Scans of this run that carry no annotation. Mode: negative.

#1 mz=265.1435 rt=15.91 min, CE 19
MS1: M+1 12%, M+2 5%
Major (20-100%): 216.9816	265.1414
Moderate (5-20%): 118.9911	119.0102	147.0067	148.8575	150.8747	152.9974	161.0015	168.9773	178.9881	179.0238	188.9898	197.0007	197.0166	202.9895	204.9529	218.9833	244.9730	244.9949	246.9970	248.9769

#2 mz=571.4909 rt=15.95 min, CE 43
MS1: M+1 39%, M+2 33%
Major (20-100%): 125.0949	128.8941	142.9783	144.8688	146.8640	148.8486	159.0625	164.8259	164.8380	182.9886	234.9987	251.9959	253.9844	275.9809	278.9812	292.0055	321.9555	328.9775	340.9932	390.9737	395.9727	414.9805

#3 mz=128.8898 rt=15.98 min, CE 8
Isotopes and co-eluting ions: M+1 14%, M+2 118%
Major (20-100%): 128.8696	128.8885
Moderate (5-20%): 128.9861	129.0166

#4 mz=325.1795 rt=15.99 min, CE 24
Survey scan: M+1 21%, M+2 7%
Major (20-100%): 183.0096	325.1788
Moderate (5-20%): 149.0954	184.0155	238.0465	240.9887	304.9813
Minor (0-5%): 119.0485	145.1665	145.9229	146.8594	195.0314	197.0207	203.0053	216.9891	220.9816	222.9798	244.9866	264.9861	266.9858	276.9901	306.9672

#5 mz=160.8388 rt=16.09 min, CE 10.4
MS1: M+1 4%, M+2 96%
Major (20-100%): 142.9931	160.8415
Moderate (5-20%): 116.9906	143.8647

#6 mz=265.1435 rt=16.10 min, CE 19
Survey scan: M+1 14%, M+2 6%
Major (20-100%): 216.9866	265.1450
Moderate (5-20%): 121.0284	130.9685	136.0920	140.9915	146.8574	178.9855	179.0113	185.8732	204.9631	206.9728	226.9926	244.9820	246.9792	246.9915
Minor (0-5%): 123.0071	147.0050	170.9876	182.9980	218.9847	245.9743

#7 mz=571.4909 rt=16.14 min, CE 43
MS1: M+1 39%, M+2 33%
Major (20-100%): 130.8870	146.8650	147.0773	148.8611	182.9893	238.9873	266.9814	290.9857	301.9556	320.9850	324.9910	352.9724	359.9778	378.9810	388.9985	390.9805	398.9396	401.9757	408.9795	426.9842	428.9775	471.9913

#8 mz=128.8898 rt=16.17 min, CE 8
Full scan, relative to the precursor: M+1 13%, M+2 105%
Major (20-100%): 128.8728	128.8900	128.9928
Minor (0-5%): 129.3371

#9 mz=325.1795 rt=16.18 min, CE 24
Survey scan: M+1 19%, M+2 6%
Major (20-100%): 183.0087	325.1780
Moderate (5-20%): 119.0452	149.0945	169.9874	184.0155	216.9855	228.9843	240.9856	242.9864	266.9868
Minor (0-5%): 116.9986	170.0053	180.9975	182.9827	197.0011	202.9934	218.9819	226.9850	242.9638	278.9842	306.9504

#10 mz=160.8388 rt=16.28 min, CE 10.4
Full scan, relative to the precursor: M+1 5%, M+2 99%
Major (20-100%): 160.8400
Moderate (5-20%): 118.0280

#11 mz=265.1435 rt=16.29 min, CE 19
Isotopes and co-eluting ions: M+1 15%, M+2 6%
Major (20-100%): 216.9852	265.1440
Moderate (5-20%): 104.9945	108.9913	110.0478	120.0230	128.9892	138.9134	146.8656	147.0058	148.8572	154.9903	158.9767	178.9785	183.0193	185.8678	207.0066	226.9834	244.9828	246.9572	246.9930	248.9973

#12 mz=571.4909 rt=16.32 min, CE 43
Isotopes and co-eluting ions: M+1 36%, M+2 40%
Major (20-100%): 138.9139	144.8683	146.8642	148.8608	166.9814	192.9808	196.9866	216.9887	241.9930	252.9892	266.9962	270.8188	282.9682	292.9655	314.9806	330.9733	350.9773	352.9724	359.9809	364.9791	407.0026	454.9843

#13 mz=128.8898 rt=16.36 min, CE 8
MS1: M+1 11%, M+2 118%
Major (20-100%): 128.8871
Moderate (5-20%): 113.0346
Minor (0-5%): 114.6859

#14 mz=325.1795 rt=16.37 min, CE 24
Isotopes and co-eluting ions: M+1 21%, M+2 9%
Major (20-100%): 183.0090	325.1800
Moderate (5-20%): 149.0943	184.0110	185.0080	240.9859	242.9826	278.9798	285.0129	304.9731	305.0008	306.9608
Minor (0-5%): 178.9893	186.9720	202.9777	218.9740	238.0480	252.9867	264.9915	297.9850	305.9736	306.9820

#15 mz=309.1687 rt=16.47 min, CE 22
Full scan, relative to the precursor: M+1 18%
Major (20-100%): 183.0096	184.0172	309.1689
Moderate (5-20%): 144.8664	160.8403	170.0030	197.0239	204.9857	214.9869	240.9836	242.9853	244.9829	272.9826	272.9963	288.9868	290.9818	292.9800
Minor (0-5%): 149.0919	164.9948	225.0592	268.9818	270.9860

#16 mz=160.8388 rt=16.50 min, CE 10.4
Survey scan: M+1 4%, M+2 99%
Major (20-100%): 160.8375
Moderate (5-20%): 142.9931
Minor (0-5%): 127.8694	129.9079

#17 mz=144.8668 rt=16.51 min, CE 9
Major (20-100%): 126.9874	144.8679
Moderate (5-20%): 127.0032

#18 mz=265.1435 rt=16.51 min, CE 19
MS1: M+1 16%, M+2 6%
Major (20-100%): 265.1451
Moderate (5-20%): 108.9757	116.9934	130.9928	142.9886	154.9894	178.9924	216.9873	244.9840
Minor (0-5%): 107.0285	109.0024	121.0289	140.9965	148.8607	150.8411	179.0299	182.9790	187.8730	198.9779	206.9861	246.9752	248.9762

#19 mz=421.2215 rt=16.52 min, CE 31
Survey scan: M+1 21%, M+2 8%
Major (20-100%): 107.9204	108.9870	128.8876	146.9875	198.9947	201.0093	216.9632	216.9915	244.9977	266.9872	274.9895	278.9829	292.9975	298.9856	311.1644	314.9872	316.9813	340.9899	364.9936	384.9858	402.9746	404.9783

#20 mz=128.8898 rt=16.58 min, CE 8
Major (20-100%): 128.8891
Moderate (5-20%): 111.0056

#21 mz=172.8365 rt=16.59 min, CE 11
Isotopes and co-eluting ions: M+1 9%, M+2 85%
Major (20-100%): 109.0082	131.0468	131.0736	137.8595	152.9933	172.8404
Moderate (5-20%): 103.0000	104.9706	104.9821	111.0825	127.0112	133.9863	147.0014	154.9934	161.8120
Minor (0-5%): 141.8752

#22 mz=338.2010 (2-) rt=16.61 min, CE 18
Major (20-100%): 183.0097	216.9814	236.9942	254.9785	278.9866	290.9764	298.9849	318.9852	340.1963	340.9846	341.1833
Moderate (5-20%): 116.9910	140.9928	146.8649	184.0145	249.0097	250.9786	255.0010	272.9897	299.0135	300.9844	320.9755

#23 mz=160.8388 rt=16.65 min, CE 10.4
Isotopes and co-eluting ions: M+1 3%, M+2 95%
Major (20-100%): 160.8393
Moderate (5-20%): 114.9930
Minor (0-5%): 116.9265

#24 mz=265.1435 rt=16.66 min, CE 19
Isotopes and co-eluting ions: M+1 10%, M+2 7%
Major (20-100%): 116.9948	146.8648	185.8703	216.9817	265.1445
Moderate (5-20%): 120.9893	132.8857	140.9868	148.8582	150.8600	152.8473	178.9869	194.8991	206.9718	207.0669	212.8543	216.9368	226.9907	229.8804	230.8815	244.9605	246.9910

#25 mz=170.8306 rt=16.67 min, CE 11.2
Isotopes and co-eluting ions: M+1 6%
Major (20-100%): 104.9931	111.0056	120.9804	122.9984	170.8323
Moderate (5-20%): 100.9291	105.9933	127.0073	127.8540	142.8977	142.9845	153.0147
Minor (0-5%): 111.0386	155.1104

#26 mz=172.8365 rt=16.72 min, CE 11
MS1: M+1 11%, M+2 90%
Major (20-100%): 102.9906	104.9940	134.9929	137.8603	139.8678	145.0282	152.9946	154.9890	172.8372
Moderate (5-20%): 102.8976	130.8661	138.9788	154.9456
Minor (0-5%): 113.0695

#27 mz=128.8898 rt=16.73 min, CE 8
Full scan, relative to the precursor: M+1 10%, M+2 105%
Major (20-100%): 128.8889
Moderate (5-20%): 128.9714	129.0049

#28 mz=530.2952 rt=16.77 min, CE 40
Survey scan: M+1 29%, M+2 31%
Major (20-100%): 255.2289	256.2323
Moderate (5-20%): 224.0661
Minor (0-5%): 152.9939	168.0377	224.0364	318.9795

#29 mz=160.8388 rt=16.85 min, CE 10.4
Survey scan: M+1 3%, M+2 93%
Major (20-100%): 160.8384
Moderate (5-20%): 118.9876
Minor (0-5%): 143.8638

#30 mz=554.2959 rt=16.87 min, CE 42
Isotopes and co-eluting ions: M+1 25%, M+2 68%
Major (20-100%): 279.2276	280.2292	281.2425	283.2589
Moderate (5-20%): 152.9929	168.0399	224.0644	282.2466
Minor (0-5%): 146.8625	153.9898	170.9886	225.0693	242.0780	255.2203	266.9852	304.9864	353.9761	390.9749

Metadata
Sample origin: Homo sapiens
MS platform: Agilent 6550 QTOF
Study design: Case-control metabolomics of follicular fluid from women undergoing IVF, comparing women with unexplained infertility to controls whose male partners had abnormal semen parameters. Samples were analysed by HILIC and reversed-phase LC-MS/MS in positive and negative modes.
Sample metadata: material: follicular fluid; method: RPLC negative mode; fertility status: Control; sample source: Follicular fluid
Data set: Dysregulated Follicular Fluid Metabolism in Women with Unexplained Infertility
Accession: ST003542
